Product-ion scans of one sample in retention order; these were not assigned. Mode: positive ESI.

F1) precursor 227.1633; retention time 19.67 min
strong (>30%): 135.1172 149.1319 153.1269 177.1270 209.1539 227.1594
medium (5-30%): 93.0720 133.0997 153.0923 209.1654

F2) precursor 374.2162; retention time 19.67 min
strong (>30%): 124.1187 358.0533 358.0741
medium (5-30%): 73.0496 160.0920 256.1592 267.9973 269.0003 269.9988
weak (<5%): 356.1341

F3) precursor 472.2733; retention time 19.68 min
strong (>30%): 472.2744
medium (5-30%): 120.0578 202.1366
weak (<5%): 146.0697 146.0784 215.0778 246.0705 283.0632 427.2618 470.7500

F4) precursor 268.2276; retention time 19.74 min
strong (>30%): 136.0612 219.1481 220.1380 222.1604 251.1677
medium (5-30%): 195.1025 218.1488 221.1568 222.1811 250.1928

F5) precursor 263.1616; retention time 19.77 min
strong (>30%): 263.1586
medium (5-30%): 139.0372 217.1389 245.1503
weak (<5%): 121.0313 159.0334 217.1654 220.1404 222.1554 245.0965

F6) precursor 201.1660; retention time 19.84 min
strong (>30%): 155.1246 201.1656
medium (5-30%): 73.0485 143.0001 155.9742 159.9734 182.9623
weak (<5%): 129.0552 137.9665 143.0345

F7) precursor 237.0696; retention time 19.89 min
strong (>30%): 217.1394 219.1553
weak (<5%): 91.0542 135.0628 149.0775 161.1323 201.1618

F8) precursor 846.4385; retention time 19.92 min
strong (>30%): 119.0856 415.2070
medium (5-30%): 135.0809 281.1385
weak (<5%): 129.0508 129.0608 147.0606 279.1127 295.1122 397.1948

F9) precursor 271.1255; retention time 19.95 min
strong (>30%): 160.0459 227.0827
medium (5-30%): 135.0791 169.0511 185.0102 205.0699 229.2150 233.0483
weak (<5%): 138.0337 140.9833

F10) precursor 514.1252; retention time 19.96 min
strong (>30%): 248.0131 261.0197 262.0327 276.0434
medium (5-30%): 245.9791 274.0346 278.0190 334.0569 380.0622 468.1212

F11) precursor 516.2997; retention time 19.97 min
strong (>30%): 60.0474 102.0916 382.0842 470.1326
medium (5-30%): 102.1268 259.0580 262.0195 263.0369 276.0324 304.0463

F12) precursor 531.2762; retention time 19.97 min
strong (>30%): 119.0844
medium (5-30%): 133.0644 263.1308 397.1935 397.2114 471.1322 531.2819
weak (<5%): 135.0753 196.9739 243.1147

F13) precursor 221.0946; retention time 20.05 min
strong (>30%): 193.1584 221.0956
medium (5-30%): 137.0932 153.0903 161.0992 165.0902 175.1453 193.1049 203.1440 219.1341

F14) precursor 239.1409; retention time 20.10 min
strong (>30%): 161.0600 221.0970
medium (5-30%): 105.0343 133.0651 143.0484 193.1017 203.0839
weak (<5%): 115.0541 178.0859 219.1418

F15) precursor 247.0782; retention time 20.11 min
strong (>30%): 247.0758
medium (5-30%): 155.0153 158.9740 201.0058 245.1670
weak (<5%): 89.0618 119.0851 142.9985 188.0076 188.9758

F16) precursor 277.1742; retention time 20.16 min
strong (>30%): 217.1406 219.1562
medium (5-30%): 75.0270 117.0728
weak (<5%): 91.0542 93.0373 135.0630 149.0782 219.0505 237.1673

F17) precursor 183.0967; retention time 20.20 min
strong (>30%): 105.0333 127.0141 141.9587 155.0463
medium (5-30%): 97.9699 98.9844 137.0545 137.9653 138.9730 141.9372

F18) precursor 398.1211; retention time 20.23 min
strong (>30%): 398.1230
medium (5-30%): 213.0359 351.1213
weak (<5%): 229.0031 229.0170 351.1509 353.1049 353.2312

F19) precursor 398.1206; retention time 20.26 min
strong (>30%): 398.1230
medium (5-30%): 213.0401 351.1196 351.1382
weak (<5%): 229.0150 352.1673

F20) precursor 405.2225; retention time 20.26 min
strong (>30%): 323.0241 360.1750

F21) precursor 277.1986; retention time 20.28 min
strong (>30%): 217.1418 219.1561
medium (5-30%): 75.0296 117.0731 133.0977
weak (<5%): 91.0555 127.0918 135.1155 149.1380 195.1347

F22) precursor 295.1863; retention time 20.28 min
strong (>30%): 277.2142
medium (5-30%): 139.1111 147.1118 149.1311 171.1055 181.1171 193.1581 259.1992
weak (<5%): 195.1381 249.2225

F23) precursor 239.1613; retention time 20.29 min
strong (>30%): 239.1630
medium (5-30%): 161.0605 193.0438 217.1336 219.1414 221.0927 221.1508 221.1645
weak (<5%): 143.0387 197.0724

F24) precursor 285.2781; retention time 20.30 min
strong (>30%): 197.1536 225.1213 267.1760 267.1935 267.2245
medium (5-30%): 71.0834 85.0653 239.1922 249.1916 267.1149

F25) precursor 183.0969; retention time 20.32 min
strong (>30%): 98.9843 105.0330 127.0146 137.9627 141.9567 155.0456
medium (5-30%): 80.9928 138.9728 141.9341 155.0660

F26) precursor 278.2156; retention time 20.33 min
strong (>30%): 218.1420 220.1575 263.1630 278.2131
medium (5-30%): 117.0725 118.0738 188.0096 217.1364 219.1511 261.1358

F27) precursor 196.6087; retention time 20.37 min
strong (>30%): 167.0923 176.0956
medium (5-30%): 118.0541 125.0413 134.0477 153.0887 185.1037
weak (<5%): 132.9960 134.0584 146.0724

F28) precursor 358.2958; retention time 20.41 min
strong (>30%): 317.1397
medium (5-30%): 216.1196 246.0879 269.9997 277.2103 312.1127 317.1646 323.1666 340.1831 340.1980

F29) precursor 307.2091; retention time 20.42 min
strong (>30%): 217.1403 219.1562 265.1959 307.2107
medium (5-30%): 245.1745 247.1850
weak (<5%): 91.0553 203.1227 215.1255 231.1566

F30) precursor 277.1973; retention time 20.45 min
strong (>30%): 117.0727 217.1375 219.1564
medium (5-30%): 75.0263 191.1275
weak (<5%): 91.0498 135.0639 189.1167 219.0499 235.1646

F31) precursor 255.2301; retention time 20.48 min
strong (>30%): 163.1473 176.1499 191.1753 195.1349 202.1734 219.2111 220.1765 227.1775 237.2174 255.2285

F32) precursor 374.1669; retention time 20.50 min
strong (>30%): 269.9939 358.0669
medium (5-30%): 60.0577 267.9994 268.9939
weak (<5%): 73.0480 271.9791 312.1374 342.0354 357.0627

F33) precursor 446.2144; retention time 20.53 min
strong (>30%): 341.0170 342.0164
medium (5-30%): 105.0694 147.0631 189.0735 325.9829 429.1887 430.0837
weak (<5%): 73.0486 324.9831

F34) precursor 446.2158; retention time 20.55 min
strong (>30%): 342.0187
medium (5-30%): 105.0704 147.0649 207.0327 325.9844 341.0154 429.2095 430.0940
weak (<5%): 73.0491 324.9873

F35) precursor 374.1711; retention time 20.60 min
strong (>30%): 269.9944 358.0652
medium (5-30%): 60.0581 268.0055 268.9958 357.0668
weak (<5%): 73.0485 74.0501 254.0990 356.0644

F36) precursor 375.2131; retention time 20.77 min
strong (>30%): 359.0641
medium (5-30%): 113.0574 137.0948 153.0909 184.0988 268.9992 270.9958 329.1966 341.0116 357.0682

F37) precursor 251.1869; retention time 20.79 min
strong (>30%): 139.0381 163.1013 251.1868
medium (5-30%): 149.0233 161.0959 162.0986 177.0546 217.1382 219.1587 233.1319

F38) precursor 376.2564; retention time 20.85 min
strong (>30%): 323.0211 376.2598
medium (5-30%): 60.0585 253.2013 271.2025 360.0639
weak (<5%): 270.9976 272.0041 293.1871 358.2501

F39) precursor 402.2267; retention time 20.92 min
strong (>30%): 119.0852 251.1237 385.2078
medium (5-30%): 117.0576 135.0800 265.1063 295.1020 385.1763
weak (<5%): 367.3222 402.2284

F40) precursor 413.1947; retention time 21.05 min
strong (>30%): 119.0864 133.0656 279.1257
medium (5-30%): 69.0371 129.0566 135.0788 283.0649 325.1241 355.1610 413.1902

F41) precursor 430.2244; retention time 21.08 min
strong (>30%): 119.0845 279.1272 413.1907
medium (5-30%): 135.0811 216.1230 261.1167 311.2907 342.0135 385.2046 395.1758

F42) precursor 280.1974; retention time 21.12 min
strong (>30%): 149.0227 150.0250
medium (5-30%): 158.9706 188.9858 205.0854 206.0891 218.9850 220.1587 234.0234 239.1572

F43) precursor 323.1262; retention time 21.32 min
strong (>30%): 277.0866
medium (5-30%): 193.0677 221.1194 233.0648 235.0686 235.1669 259.0694 267.1498 305.1580
weak (<5%): 249.0831

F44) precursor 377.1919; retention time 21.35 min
strong (>30%): 184.1330 316.1765 321.0938 377.1940
medium (5-30%): 124.1125 163.0687 216.0593 290.0768 292.0932 361.0689

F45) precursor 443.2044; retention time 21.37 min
strong (>30%): 119.0846
medium (5-30%): 135.0784
weak (<5%): 115.0581 385.1896 397.1151 397.2261 402.0971

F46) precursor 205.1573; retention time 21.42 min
strong (>30%): 149.0223 187.1451 205.1556
medium (5-30%): 121.1028 146.9944 149.1351 159.0284 159.1131 159.1420 187.1170

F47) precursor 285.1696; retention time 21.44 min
strong (>30%): 121.0161 203.0911 285.1711
medium (5-30%): 137.0060 219.0835
weak (<5%): 239.1332 239.2336 249.1275 267.0647 267.1800

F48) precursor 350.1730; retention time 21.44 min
strong (>30%): 136.0525 350.1742
medium (5-30%): 124.1123 256.1533
weak (<5%): 56.0528 123.1171 133.0458 138.1231 162.0678 218.1282

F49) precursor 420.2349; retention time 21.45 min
strong (>30%): 149.0236 150.0211 374.2739 379.1289 379.1463 385.2118 402.0971
medium (5-30%): 57.0744 71.0877 338.1063

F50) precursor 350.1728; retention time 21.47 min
strong (>30%): 136.0518 350.1717
medium (5-30%): 124.1115 218.1308 256.1558
weak (<5%): 123.1173 162.0661 255.1455 286.1741 333.1732

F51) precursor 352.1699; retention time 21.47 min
strong (>30%): 138.0490 352.1691
medium (5-30%): 124.1139 220.1301 256.1526
weak (<5%): 123.1148 136.0500 164.0649 164.0770 258.1480

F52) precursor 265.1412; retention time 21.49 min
strong (>30%): 217.1410 219.1566
medium (5-30%): 245.1725 247.1877
weak (<5%): 91.0550 119.0856 135.0621 149.0222 149.0801 237.1668

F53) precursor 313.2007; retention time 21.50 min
strong (>30%): 231.1209 313.2019
medium (5-30%): 91.0539 149.0287 149.0419 184.1105 207.1684 295.2193 295.2382
weak (<5%): 277.2287

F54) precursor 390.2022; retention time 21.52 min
strong (>30%): 60.0582
medium (5-30%): 208.0280 224.0570 281.0465 301.1319 357.0715 357.0868 390.2054
weak (<5%): 207.0338 282.0396

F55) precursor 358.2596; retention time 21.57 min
strong (>30%): 168.1725 358.2563
medium (5-30%): 182.1878 200.2029
weak (<5%): 159.0692 183.0216 183.9819 229.1368 254.1005 313.1463

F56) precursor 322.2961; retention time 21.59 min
strong (>30%): 151.0962 305.2650
medium (5-30%): 89.0586 133.0853 188.9825 234.0143 287.1600
weak (<5%): 57.0711 158.9719 227.1093

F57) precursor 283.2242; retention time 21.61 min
strong (>30%): 283.2253
medium (5-30%): 195.0942 217.1386 219.1511
weak (<5%): 194.9790 195.0618 235.1084 237.2166 265.1243 265.2047

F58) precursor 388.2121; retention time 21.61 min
strong (>30%): 141.0898 142.0953 266.9963 355.0719
medium (5-30%): 73.0505 113.0574 200.1407 226.9204 347.1454 371.0890

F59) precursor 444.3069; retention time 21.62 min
strong (>30%): 199.0712 299.1633 315.1780 399.2497
medium (5-30%): 243.1057 427.3055
weak (<5%): 119.0877 271.1447 315.2003 427.1461

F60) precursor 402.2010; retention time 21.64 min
strong (>30%): 60.0575
medium (5-30%): 147.0679 221.0840 251.1150 251.1340 283.2740 356.0804 356.1070
weak (<5%): 60.0838

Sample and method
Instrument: TripleTOF 5600
Study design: Aspergillus sydowii was grown at optimal (1 M) and saturated (5.13 M) NaCl to study the metabolome under hypersaline stress. Culture supernatants were compared with their matching salt media controls without the fungus.
Sample: treatment: 5.13 M NaCl; run type: medium control; material: culture medium; method: TripleTOF 5600+ positive, Phenyl-Hexyl nanoLC
Dataset: Untargeted Metabolomics of cell-free extracts from Aspergillus sydowii grown under low- and high-salt conditions
Tags: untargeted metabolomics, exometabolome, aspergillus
